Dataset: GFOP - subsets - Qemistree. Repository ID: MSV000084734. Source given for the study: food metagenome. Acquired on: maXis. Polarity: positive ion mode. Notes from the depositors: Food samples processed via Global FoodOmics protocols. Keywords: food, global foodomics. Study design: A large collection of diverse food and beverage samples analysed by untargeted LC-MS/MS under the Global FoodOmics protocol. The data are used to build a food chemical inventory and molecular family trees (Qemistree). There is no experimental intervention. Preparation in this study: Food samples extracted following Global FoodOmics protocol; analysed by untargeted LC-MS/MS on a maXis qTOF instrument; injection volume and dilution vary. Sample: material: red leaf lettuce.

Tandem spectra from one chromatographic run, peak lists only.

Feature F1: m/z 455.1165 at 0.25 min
strong (>30%): 96.923 112.897 114.894 455.117
medium (5-30%): 98.920 127.041 145.051 173.031 182.944 183.050 184.945 192.055 203.041 226.987 233.052 240.885 245.053 245.959 263.060 273.085 275.061 277.090 293.072
weak (<5%): 174.043 191.045 191.984 238.984 264.086 272.996 273.019

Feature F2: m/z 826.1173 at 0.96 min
strong (>30%): 622.029
medium (5-30%): 188.072 205.099 623.031
weak (<5%): 189.075 203.056 206.099 540.002 624.035 644.005

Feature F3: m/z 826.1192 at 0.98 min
strong (>30%): 622.029
medium (5-30%): 188.072 205.098 623.035
weak (<5%): 189.076 203.057 624.034 644.015

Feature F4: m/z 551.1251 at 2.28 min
strong (>30%): 163.040
medium (5-30%): 135.044 145.028 164.042 249.033 273.029 393.046 411.063 429.071 447.082
weak (<5%): 213.010 231.015 237.007 255.014 374.077 377.082 405.071 430.065

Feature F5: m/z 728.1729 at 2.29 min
strong (>30%): 163.040 377.085
medium (5-30%): 355.103 378.089
weak (<5%): 164.043 185.020 197.045 215.053 356.108 359.075 374.079 379.093 411.061 429.063 585.119 622.035

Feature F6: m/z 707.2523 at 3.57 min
strong (>30%): 707.251
medium (5-30%): 545.199 644.013
weak (<5%): 546.225

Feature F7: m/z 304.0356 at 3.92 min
strong (>30%): 137.026 153.018 165.019 229.050 257.046 274.053 285.039
medium (5-30%): 201.056

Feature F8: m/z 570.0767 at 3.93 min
strong (>30%): 303.051 395.029
medium (5-30%): 271.044 304.055 324.025 325.034 377.020 396.030 487.083 503.048 521.061 527.050 529.097
weak (<5%): 127.037 159.029 227.056 305.055 326.036 340.993 359.007 376.963 378.022 419.032 445.048 455.027 463.053 485.041 486.040 504.055 505.053 522.065 523.068 528.060 530.103 545.064 555.076

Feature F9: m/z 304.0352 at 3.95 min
strong (>30%): 98.977 137.025 153.019 229.052 257.042
medium (5-30%): 165.017 274.042 285.034

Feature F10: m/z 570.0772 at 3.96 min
strong (>30%): 303.049 324.025 325.034 395.029 529.097
medium (5-30%): 227.055 271.042 304.054 326.037 377.019 396.033 485.042 487.085 503.051 504.055 521.064 530.101
weak (<5%): 127.040 159.030 272.046 323.022 340.994 359.009 363.031 378.029 379.018 419.034 437.041 473.043 522.070 527.052 555.085

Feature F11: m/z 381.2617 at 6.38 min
strong (>30%): 171.064 381.262
medium (5-30%): 173.078
weak (<5%): 172.067 174.078

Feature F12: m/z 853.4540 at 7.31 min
strong (>30%): 853.456
weak (<5%): 109.104 184.073 229.143 247.087 335.262 336.255 421.236 435.216 475.342 490.362 575.240 681.349 682.345 691.413

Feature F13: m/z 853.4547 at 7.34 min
strong (>30%): 853.456
weak (<5%): 184.076 229.145 230.153 335.257 336.267 337.266 435.212 489.353 575.226 576.243 681.347 682.346 691.400

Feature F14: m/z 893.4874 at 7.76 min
strong (>30%): 893.487
weak (<5%): 184.077 269.173 336.264 530.394 615.261 616.271 681.341 682.359 731.436

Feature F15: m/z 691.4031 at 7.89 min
strong (>30%): 691.403
medium (5-30%): 413.180 519.292
weak (<5%): 97.032 109.101 155.108 184.074 203.056 229.143 313.270 335.260 336.262 414.184 467.375 475.337 497.311 520.297

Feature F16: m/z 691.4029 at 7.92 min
strong (>30%): 691.403
medium (5-30%): 413.180 519.293 520.297
weak (<5%): 91.041 97.029 109.102 127.039 155.104 173.119 184.077 229.142 230.146 239.241 243.086 261.218 313.276 335.260 336.262 363.105 414.186 437.147 467.374 468.378 497.319 519.230 521.301 529.358

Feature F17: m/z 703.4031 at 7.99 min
strong (>30%): 703.402
medium (5-30%): 184.075 282.281 425.182 519.296
weak (<5%): 335.264 701.452

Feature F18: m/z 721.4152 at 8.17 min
strong (>30%): 296.295 721.413
medium (5-30%): 184.075 297.297 443.187 519.292 520.301 718.422
weak (<5%): 225.112 261.227 282.277 283.280 310.311 324.336 335.262 336.263 444.186 497.302 521.304 559.362 579.534 717.417 718.349 719.408

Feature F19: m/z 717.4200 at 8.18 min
strong (>30%): 184.075 296.296 717.418
medium (5-30%): 259.155 335.257 443.192 519.294 520.294
weak (<5%): 125.096 189.109 227.128 239.238 261.221 297.298 310.311 336.260 439.202 444.204 519.372 579.538

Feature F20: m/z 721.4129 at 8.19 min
strong (>30%): 296.295 721.414
medium (5-30%): 297.299 443.190 519.292 718.421 719.423
weak (<5%): 184.074 203.129 225.110 282.278 310.312 335.260 439.192 444.188 520.297 579.529 580.539 717.401

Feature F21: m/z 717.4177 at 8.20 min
strong (>30%): 184.075 296.296 717.419
medium (5-30%): 259.155 297.300 335.259 439.199 440.200 443.187 519.294 519.374 520.295 579.540
weak (<5%): 95.086 107.089 185.079 203.129 310.317 324.322 336.261 339.293 444.202

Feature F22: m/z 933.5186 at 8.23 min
strong (>30%): 933.517
weak (<5%): 335.260 336.265 571.416 655.291 656.301 681.334 681.372

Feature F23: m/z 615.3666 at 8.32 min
strong (>30%): 489.359
medium (5-30%): 107.089 109.103 155.110 173.117 490.363 491.368
weak (<5%): 131.086 133.103 135.116 183.043 229.147 230.147 317.244

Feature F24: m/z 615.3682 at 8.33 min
strong (>30%): 489.358 490.361
medium (5-30%): 109.103 121.102 155.011 155.107 156.111 173.121 183.046 335.258 491.365
weak (<5%): 81.071 105.072 135.117 137.099 145.103 147.118 229.146 261.229

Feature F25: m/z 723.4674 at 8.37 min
strong (>30%): 296.296 297.299
medium (5-30%): 184.074 310.312 335.259 503.369 561.421 579.536 580.540
weak (<5%): 269.173 282.280 324.325 504.370 529.385 721.444

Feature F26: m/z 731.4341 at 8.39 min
strong (>30%): 184.075 731.434
medium (5-30%): 453.208 519.292
weak (<5%): 86.099 125.002 185.078 235.130 261.224 269.176 335.262 337.281 447.279 454.216 489.359 490.361 497.309 520.297 569.381

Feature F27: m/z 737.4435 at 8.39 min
strong (>30%): 184.074 737.446
medium (5-30%): 185.079 459.219 733.444 734.442 734.568 735.564
weak (<5%): 124.999 140.068 335.254 447.283 519.298 735.439

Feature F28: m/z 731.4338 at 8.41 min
strong (>30%): 184.074 731.435
medium (5-30%): 185.077 453.210 519.294
weak (<5%): 124.999 127.040 149.137 235.131 269.179 335.259 454.214 520.296 589.555

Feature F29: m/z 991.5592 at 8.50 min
strong (>30%): 945.515 991.561
medium (5-30%): 681.348 863.478 864.485 865.471 905.486 906.487 907.501 946.521 947.535 973.553 974.562 975.552
weak (<5%): 257.062 334.249 335.265 336.264 347.099 363.096 682.352 740.363 741.367 753.368 810.431 823.452 824.447 866.477 875.470 896.472 897.478 903.504 904.517 917.527 989.543

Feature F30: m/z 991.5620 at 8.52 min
strong (>30%): 945.516 991.560
medium (5-30%): 335.263 347.097 363.094 681.349 740.360 823.448 824.439 853.451 865.458 866.457 867.461 896.477 905.482 906.482 907.488 946.521 947.527 973.550 974.562
weak (<5%): 184.083 336.262 547.230 613.482 682.345 741.357 753.364 809.428 825.454 829.503 863.487 864.479 933.519 948.528 975.549

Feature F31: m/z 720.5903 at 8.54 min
strong (>30%): 296.296
medium (5-30%): 184.074 282.282 297.300 310.311 579.534 580.540
weak (<5%): 283.281 296.245 311.321

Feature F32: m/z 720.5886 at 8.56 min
strong (>30%): 296.296
medium (5-30%): 184.074 282.282 297.300 310.311 579.534 580.536
weak (<5%): 298.297 311.319 313.278 324.331 491.373

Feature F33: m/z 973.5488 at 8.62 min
strong (>30%): 973.548
weak (<5%): 184.076 275.202 335.260 681.342

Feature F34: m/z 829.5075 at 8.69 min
strong (>30%): 829.508
medium (5-30%): 184.075 519.292 551.288 826.699
weak (<5%): 146.983 333.205 335.260 520.300 552.282 570.439 627.539 647.597 649.524 687.630 688.628 773.512 825.681 827.689

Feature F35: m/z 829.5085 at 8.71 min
strong (>30%): 829.509
medium (5-30%): 184.075 519.293 551.282
weak (<5%): 146.982 333.208 335.262 520.295 552.284 553.293 649.515 687.627 688.633 769.443 773.493 825.688 826.698 827.501 827.705

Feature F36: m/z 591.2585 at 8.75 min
strong (>30%): 589.243 591.261
medium (5-30%): 531.240 532.239
weak (<5%): 184.074 485.225 487.249 529.226 530.230 533.255

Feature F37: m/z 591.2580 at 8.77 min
strong (>30%): 589.246 591.261
medium (5-30%): 461.237 485.238 531.251 532.243 533.255 534.256
weak (<5%): 460.227 462.241 486.241 487.248 488.251 492.259 505.242 529.223 530.240 535.256

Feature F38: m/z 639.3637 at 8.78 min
strong (>30%): 513.357 514.360 639.365
medium (5-30%): 109.103 148.998 184.074 337.025 393.084 491.375 515.363 525.182 531.362 581.249 582.243 637.300

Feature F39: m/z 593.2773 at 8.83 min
strong (>30%): 591.261 593.275
medium (5-30%): 531.226 533.250 590.242
weak (<5%): 534.256

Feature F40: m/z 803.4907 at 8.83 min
strong (>30%): 184.074 803.492
medium (5-30%): 185.080 800.678
weak (<5%): 125.002 291.201 307.189 335.258 519.292 520.293 525.258 661.611 662.614 799.682 801.676
